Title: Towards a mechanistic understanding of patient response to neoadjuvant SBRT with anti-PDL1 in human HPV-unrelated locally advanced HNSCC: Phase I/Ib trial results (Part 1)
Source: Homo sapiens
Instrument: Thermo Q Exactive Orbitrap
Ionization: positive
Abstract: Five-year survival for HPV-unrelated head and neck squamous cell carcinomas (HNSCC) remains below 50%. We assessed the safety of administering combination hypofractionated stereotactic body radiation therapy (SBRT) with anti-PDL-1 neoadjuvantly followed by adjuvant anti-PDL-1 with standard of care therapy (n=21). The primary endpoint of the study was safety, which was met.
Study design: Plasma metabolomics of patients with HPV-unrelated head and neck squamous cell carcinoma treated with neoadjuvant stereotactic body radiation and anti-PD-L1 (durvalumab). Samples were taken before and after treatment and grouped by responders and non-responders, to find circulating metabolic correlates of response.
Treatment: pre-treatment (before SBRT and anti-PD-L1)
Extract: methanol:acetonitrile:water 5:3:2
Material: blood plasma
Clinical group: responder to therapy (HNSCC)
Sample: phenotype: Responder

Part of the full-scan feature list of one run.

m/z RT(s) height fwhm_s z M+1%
232.154 102 7.7e5 1 1 10
195.123 103 5.3e5 5 - -
159.077 103 2.1e6 10 1 8
185.128 103 1.7e6 1 1 10
131.082 103 5.0e5 17 - -
177.087 103 2.4e7 17 1 7
118.065 103 5.2e5 1 - -
628.195 103 3.3e5 35 - -
205.097 104 5.0e7 2 1 12
188.070 104 4.4e7 2 1 12
315.080 104 5.9e6 9 1 10
146.060 104 1.2e6 2 1 6
261.144 104 1.1e6 1 - -
159.092 104 1.0e6 2 1 9
371.101 104 7.7e5 66 1 28
118.050 104 6.5e5 13 - -
132.081 104 6.2e5 2 1 8
239.149 104 5.9e5 2 - -
152.071 104 5.3e5 2 - -
144.081 104 5.0e5 2 - -
81.521 104 4.0e5 6 - -
206.095 104 3.7e5 2 - -
130.065 104 3.2e5 2 - -
293.097 104 5.9e7 8 1 11
235.092 104 9.9e6 10 1 9
187.071 104 6.9e6 10 - -
160.061 104 1.5e6 11 1 7
130.050 104 1.3e6 28 1 6
129.066 104 8.2e5 9 - -
189.087 104 7.7e5 8 - -
554.176 104 3.9e5 49 1 53
300.201 104 3.9e5 1 - -
337.014 104 3.3e5 10 1 13
638.100 104 3.0e5 8 - -
371.020 104 9.7e5 8 1 14
113.060 104 5.9e5 68 1 8
134.045 104 5.1e5 14 - -
295.129 104 4.9e5 1 - -
186.539 104 4.0e5 6 2 14
102.034 105 2.3e6 5 - -
119.082 105 1.7e6 9 1 5
102.056 105 1.3e6 18 - -
111.040 105 7.3e5 9 - -
227.175 105 6.7e5 2 1 14
344.228 105 6.0e5 2 - -
88.040 105 3.2e5 19 - -
135.102 105 3.1e5 2 - -
110.020 105 3.1e5 8 - -
247.144 105 9.9e6 2 1 15
246.170 105 2.3e6 1 1 13
94.046 105 7.8e5 7 - -
388.254 105 5.9e5 1 - -
130.159 105 1.6e6 1 1 8
432.280 105 3.9e5 1 - -
114.092 106 9.8e5 2 - -
265.118 106 8.1e5 2 - -
132.066 107 5.6e5 10 - -
737.732 107 3.7e5 1 - -
737.509 107 3.0e5 1 3 100
260.186 107 3.0e5 1 - -
138.055 108 7.9e5 2 - -
274.092 108 3.6e5 2 - -
84.058 109 4.9e5 5 - -
218.212 109 3.5e5 2 - -
213.142 109 3.0e5 3 - -
286.201 109 1.2e6 3 1 17
310.201 111 1.1e6 2 1 23
122.547 111 8.0e5 7 - -
288.217 111 2.0e6 3 1 16
84.082 111 1.7e6 17 1 7
101.072 111 5.3e5 16 - -
137.133 111 4.4e5 3 - -
139.018 111 4.0e5 6 - -
102.128 111 4.0e5 6 - -
129.066 112 5.6e5 7 - -
554.176 112 3.4e5 9 - -
522.356 112 1.2e6 7 1 35
494.324 112 5.1e5 7 - -
118.087 113 1.6e6 7 - -
190.071 113 4.1e5 3 - -
213.196 113 1.1e6 3 1 14
246.243 113 4.9e5 2 1 15
314.232 113 2.1e6 3 1 17
585.271 114 3.5e5 2 1 42
114.074 114 9.6e5 7 - -
163.133 114 3.0e5 4 - -
183.078 115 6.2e5 3 1 7
328.248 115 5.7e5 2 1 16
316.248 116 2.2e6 2 1 18
74.097 116 4.1e6 11 1 5
97.077 116 1.3e6 12 - -
520.340 116 1.3e6 7 1 31
729.590 116 3.8e5 9 1 49
83.061 116 1.1e8 13 1 5
703.574 116 3.8e6 7 1 46
524.371 116 2.2e6 9 1 30
544.340 116 1.7e6 6 1 35
498.346 116 9.6e5 7 - -
84.058 116 8.4e5 12 1 7
186.131 116 7.3e5 5 1 10
542.324 116 6.7e5 5 - -
701.559 116 4.5e5 9 1 49
171.149 117 3.4e5 4 - -
184.073 117 1.1e6 7 1 6
226.180 117 4.8e5 2 1 18
244.191 117 3.5e5 2 1 13
241.227 117 1.3e6 3 1 13
274.274 117 1.2e6 2 1 18
342.264 117 5.4e5 3 1 31
239.118 118 3.9e5 4 1 20
104.107 119 8.0e5 2 - -
496.340 119 2.1e7 7 1 26
758.569 119 9.7e6 10 1 47
760.583 119 4.1e6 10 1 43
782.569 119 3.3e6 10 1 49
784.584 119 2.3e6 10 1 48
786.600 119 2.0e6 10 1 49
810.600 119 1.4e6 10 1 51
806.569 119 8.2e5 10 1 54
808.584 119 7.7e5 10 1 55
774.600 119 7.6e5 10 1 52
734.569 119 6.1e5 11 - -
748.585 119 5.9e5 10 1 48
343.286 119 5.8e5 9 2 47
518.322 119 5.4e5 7 - -
214.180 119 3.9e5 2 1 10
732.553 119 3.5e5 9 - -
324.243 119 6.1e5 2 1 25
368.279 119 3.2e5 2 1 26
223.064 122 1.4e6 2 1 4
228.196 122 9.6e5 2 1 15
370.295 123 3.3e5 2 1 24
450.321 124 3.7e5 2 1 26
158.154 126 4.9e5 3 1 11
415.211 127 3.1e5 4 1 29
104.108 135 4.3e5 2 1 5
104.108 143 3.8e5 2 - -
100.040 145 1.3e6 63 1 5
104.107 148 6.1e5 2 - -
74.097 148 3.9e5 6 - -
338.341 156 1.1e6 3 1 23
104.107 156 4.7e5 3 1 7
104.107 172 6.5e5 3 1 6
104.108 177 4.7e5 2 - -
104.108 182 3.0e5 2 - -
111.092 193 8.9e5 1 1 6
104.107 195 4.1e5 2 - -
104.107 198 3.5e5 2 - -
121.064 201 5.5e5 37 - -
123.056 201 3.9e5 30 - -
69.046 202 3.0e5 10 - -
83.061 204 3.8e7 30 1 5
140.082 204 1.3e7 59 1 7
163.098 204 2.5e6 34 1 8
95.061 204 1.4e6 34 - -
68.050 204 8.1e5 30 - -
166.098 204 6.2e5 37 1 10
84.045 204 5.1e5 40 1 7
160.074 204 4.0e5 38 - -
218.104 204 3.3e5 28 - -
97.064 204 3.2e5 26 - -
84.058 204 3.2e5 30 - -
118.050 204 3.1e5 43 - -
159.076 204 3.1e5 41 1 8
139.074 204 3.1e5 37 - -
101.071 204 2.4e6 39 - -
71.061 204 1.9e6 39 - -
98.072 204 1.6e6 38 - -
117.066 204 8.7e5 89 - -
72.045 204 8.0e5 34 1 4
125.071 204 4.6e5 37 1 8
122.072 209 2.4e6 37 - -
138.066 209 1.4e6 38 1 6
124.051 209 1.3e6 34 - -
137.082 209 7.8e5 34 1 7
152.082 209 6.7e5 38 - -
371.101 209 4.8e5 34 1 27
223.064 209 3.7e5 39 - -
148.087 209 3.4e5 22 - -
134.071 209 3.2e5 34 - -
115.051 209 3.6e5 34 - -
104.108 211 3.3e5 2 - -
136.087 213 9.2e5 34 1 9
175.098 213 3.0e5 29 - -
81.045 215 5.8e6 30 1 5
100.064 215 4.3e6 30 1 5
85.040 215 4.2e6 34 - -
72.069 215 2.0e6 29 1 4
120.056 215 5.9e5 34 1 9
96.056 215 5.2e5 27 1 6
124.087 215 4.1e6 30 1 7
179.093 215 3.8e6 34 1 9
161.082 215 7.8e5 34 - -
135.079 215 5.1e5 37 - -
154.097 215 4.3e5 38 - -
107.061 215 3.5e5 30 1 7
148.087 215 3.4e5 12 - -
197.103 215 3.4e5 38 - -
96.069 215 3.2e5 27 1 7
123.056 216 3.5e5 9 - -
